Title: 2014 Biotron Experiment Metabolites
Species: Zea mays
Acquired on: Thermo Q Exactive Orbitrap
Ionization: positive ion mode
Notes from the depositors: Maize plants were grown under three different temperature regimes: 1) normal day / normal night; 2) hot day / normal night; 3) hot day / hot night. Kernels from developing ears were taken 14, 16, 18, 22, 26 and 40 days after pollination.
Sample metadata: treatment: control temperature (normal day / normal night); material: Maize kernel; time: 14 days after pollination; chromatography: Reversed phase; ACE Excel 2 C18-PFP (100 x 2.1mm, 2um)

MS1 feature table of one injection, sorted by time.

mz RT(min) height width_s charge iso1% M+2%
197.048 1.12 2.2e5 11 - - -
204.154 1.12 2.1e5 7 - - -
260.046 1.12 2.0e5 7 - - -
211.020 1.12 1.3e5 7 - - -
359.009 1.12 1.2e5 7 - - -
353.040 1.12 1.2e5 9 - - -
140.507 1.12 1.2e5 6 - - -
146.165 1.13 1.6e6 34 1 8 -
89.024 1.13 1.4e6 7 - - -
177.024 1.13 3.3e5 11 - - -
138.051 1.13 2.0e5 7 - - -
287.555 1.13 1.4e5 5 - - -
118.054 1.13 3.5e5 8 - - -
332.974 1.13 1.8e5 7 - - -
152.056 1.13 1.8e5 7 - - -
293.009 1.14 7.4e5 7 1 10 -
256.977 1.14 1.1e5 9 - - -
138.013 1.14 1.1e5 11 - - -
138.098 1.14 1.0e5 12 - - -
221.014 1.14 1.4e6 5 2 14 -
324.060 1.14 1.1e6 8 - - -
322.970 1.14 9.0e5 7 1 8 21
154.504 1.14 6.8e5 7 - - -
321.962 1.14 6.8e5 7 - - -
131.000 1.14 6.4e5 6 - - -
291.020 1.14 2.5e5 7 - - -
193.035 1.14 2.4e5 8 - - -
137.024 1.14 2.3e5 19 - - -
105.003 1.14 2.1e5 10 - - -
277.973 1.14 1.8e5 6 - - -
155.999 1.14 1.6e5 7 - - -
204.993 1.14 1.5e5 14 - - -
127.051 1.14 1.2e5 9 - - -
422.036 1.14 1.0e5 19 - - -
287.053 1.15 5.3e5 5 - - -
135.029 1.15 3.4e5 7 - - -
177.051 1.15 1.6e5 7 - - -
112.062 1.15 1.2e5 55 - - -
147.029 1.15 1.2e5 8 - - -
272.066 1.15 1.1e5 14 - - -
135.056 1.15 1.0e5 84 - - -
197.004 1.15 1.1e6 10 - - -
140.005 1.15 1.0e6 7 - - -
312.967 1.15 5.3e5 6 - - -
234.954 1.15 4.7e5 17 - - -
118.073 1.15 4.7e5 5 - - -
441.019 1.15 3.1e5 6 - - -
127.076 1.15 1.5e5 5 - - -
244.034 1.15 1.5e5 5 - - -
404.554 1.15 1.5e5 6 - - -
228.982 1.15 1.5e5 8 - - -
236.992 1.15 1.5e5 9 - - -
176.998 1.15 1.4e5 15 - - -
316.020 1.15 1.3e5 5 - - -
175.024 1.16 7.5e5 8 - - -
183.005 1.16 6.9e5 7 2 14 -
229.975 1.16 6.1e5 17 - - -
249.010 1.16 3.3e5 9 - - -
353.057 1.16 2.8e5 4 - - -
172.097 1.16 2.6e5 10 - - -
155.005 1.16 1.5e5 7 - - -
170.043 1.16 1.3e5 11 - - -
365.003 1.16 1.2e5 6 - - -
203.103 1.16 3.3e5 11 - - -
208.997 1.16 3.1e5 19 - - -
300.506 1.16 2.1e5 8 - - -
206.959 1.16 1.7e5 17 - - -
231.975 1.16 1.1e5 15 - - -
190.987 1.17 6.4e5 20 - - -
233.946 1.17 2.3e5 20 - - -
203.004 1.17 2.0e5 17 - - -
232.013 1.17 1.1e5 19 - - -
125.516 1.18 1.6e6 20 - - -
218.982 1.18 1.2e6 20 - - -
178.993 1.18 9.5e5 14 - - -
107.505 1.18 2.6e5 10 - - -
590.090 1.18 2.4e5 13 - - -
141.066 1.18 2.2e5 9 - - -
250.016 1.18 2.0e5 7 - - -
442.123 1.18 2.0e5 7 - - -
89.035 1.18 1.5e5 313 - - -
247.043 1.18 1.4e5 23 - - -
216.020 1.18 1.1e5 8 - - -
381.533 1.18 1.0e5 7 - - -
184.977 1.18 2.2e5 17 - - -
207.080 1.18 1.7e5 11 - - -
346.065 1.18 1.7e5 4 - - -
101.035 1.18 1.1e5 86 - - -
244.166 1.18 1.0e5 9 - - -
114.008 1.19 1.7e5 18 - - -
84.056 1.19 9.9e4 68 - - -
215.017 1.19 1.5e6 9 - - -
428.037 1.19 1.4e6 13 - - -
174.077 1.19 7.2e5 14 1 9 -
279.055 1.19 5.7e5 5 2 20 -
130.982 1.19 3.6e5 9 - - -
214.003 1.19 2.1e5 20 - - -
145.513 1.19 2.0e5 8 - - -
153.998 1.19 2.0e5 6 - - -
189.051 1.20 1.7e5 9 - - -
114.030 1.20 1.4e5 21 - - -
242.520 1.20 1.2e5 5 - - -
94.066 1.20 1.3e5 222 - - -
129.019 1.21 7.4e5 9 - - -
118.120 1.21 4.4e5 8 - - -
450.020 1.21 1.3e5 12 - - -
192.011 1.21 1.1e5 7 - - -
210.061 1.21 6.8e5 10 - - -
153.999 1.21 2.0e5 2 - - -
132.122 1.21 1.2e5 8 - - -
187.058 1.21 1.0e5 12 - - -
263.024 1.22 6.1e5 7 - - -
242.018 1.22 5.5e5 6 - - -
119.084 1.22 2.6e5 3 - - -
305.085 1.22 1.4e5 7 - - -
230.990 1.22 9.8e4 11 - - -
142.022 1.23 2.0e5 9 - - -
271.021 1.23 1.8e5 6 - - -
159.029 1.23 1.7e5 9 - - -
429.041 1.23 1.6e5 12 - - -
335.018 1.23 1.6e5 8 - - -
126.067 1.23 1.5e5 12 - - -
254.009 1.23 1.4e5 23 - - -
204.011 1.23 1.3e5 7 - - -
367.071 1.23 1.3e5 6 - - -
354.978 1.23 1.3e5 8 - - -
194.066 1.23 1.1e6 9 1 7 -
95.013 1.23 3.8e5 9 - - -
349.008 1.23 3.2e5 8 - - -
214.996 1.23 2.0e5 7 - - -
337.025 1.23 1.2e5 5 - - -
214.967 1.23 1.2e5 14 - - -
497.012 1.23 1.1e5 15 - - -
113.024 1.24 1.0e6 113 - - -
321.116 1.24 1.4e5 15 - - -
363.973 1.24 1.2e5 8 - - -
232.977 1.24 1.1e5 16 - - -
263.525 1.24 1.0e5 7 - - -
162.076 1.24 1.8e6 10 1 6 -
349.111 1.24 2.4e5 12 - - -
284.029 1.24 1.4e5 7 - - -
117.013 1.24 1.3e5 19 - - -
364.981 1.24 1.2e5 8 - - -
196.013 1.25 5.5e5 7 - - -
127.076 1.25 1.5e5 6 - - -
152.005 1.25 1.1e5 9 - - -
130.087 1.25 1.3e6 11 1 7 -
176.092 1.25 1.1e6 12 - - -
126.008 1.25 3.6e5 9 - - -
171.077 1.26 1.5e5 6 - - -
126.018 1.26 1.2e5 19 - - -
276.964 1.26 1.2e5 10 - - -
146.521 1.26 5.3e5 8 - - -
191.049 1.26 3.5e5 10 - - -
221.003 1.26 1.4e5 10 - - -
135.013 1.27 1.2e5 10 - - -
132.008 1.27 1.0e5 8 - - -
224.095 1.28 3.8e5 11 - - -
149.024 1.28 3.6e5 10 - - -
239.014 1.28 2.2e5 9 - - -
277.103 1.28 2.1e5 4 - - -
345.076 1.28 1.2e5 5 - - -
271.985 1.28 1.2e5 8 - - -
138.017 1.28 2.2e5 10 - - -
118.083 1.29 1.7e5 3 - - -
89.108 1.29 1.4e5 26 - - -
270.015 1.29 1.3e5 9 - - -
154.518 1.29 1.1e5 11 - - -
260.992 1.30 3.0e5 10 - - -
128.510 1.30 2.0e5 10 - - -
141.013 1.30 1.6e5 7 - - -
115.029 1.30 1.6e5 8 - - -
166.026 1.30 1.3e5 10 - - -
162.018 1.30 1.1e5 6 - - -
118.101 1.30 1.0e5 7 - - -
238.967 1.30 1.0e5 10 - - -
142.098 1.30 1.1e5 97 - - -
118.054 1.30 1.0e5 3 - - -
103.521 1.31 1.6e5 7 - - -
174.992 1.31 1.4e5 8 - - -
153.013 1.31 1.2e5 7 - - -
126.092 1.32 1.1e5 13 - - -
284.134 1.33 2.0e5 8 - - -
124.040 1.33 2.0e5 1 - - -
381.000 1.33 1.2e5 6 - - -
347.026 1.33 1.3e6 14 1 11 -
213.016 1.33 1.8e5 15 - - -
256.081 1.33 1.6e5 14 - - -
408.996 1.33 1.2e5 7 - - -
115.051 1.34 1.5e5 66 - - -
162.113 1.35 2.5e5 5 - - -
105.004 1.35 2.4e5 10 - - -
127.076 1.36 1.3e5 6 - - -
227.079 1.39 1.4e5 9 - - -
211.105 1.39 6.7e5 10 1 9 -
148.043 1.39 6.6e5 7 - - -
324.071 1.39 1.2e5 7 - - -
492.193 1.40 2.2e5 6 1 20 -
114.030 1.40 1.2e5 41 - - -
130.526 1.40 1.1e5 24 - - -
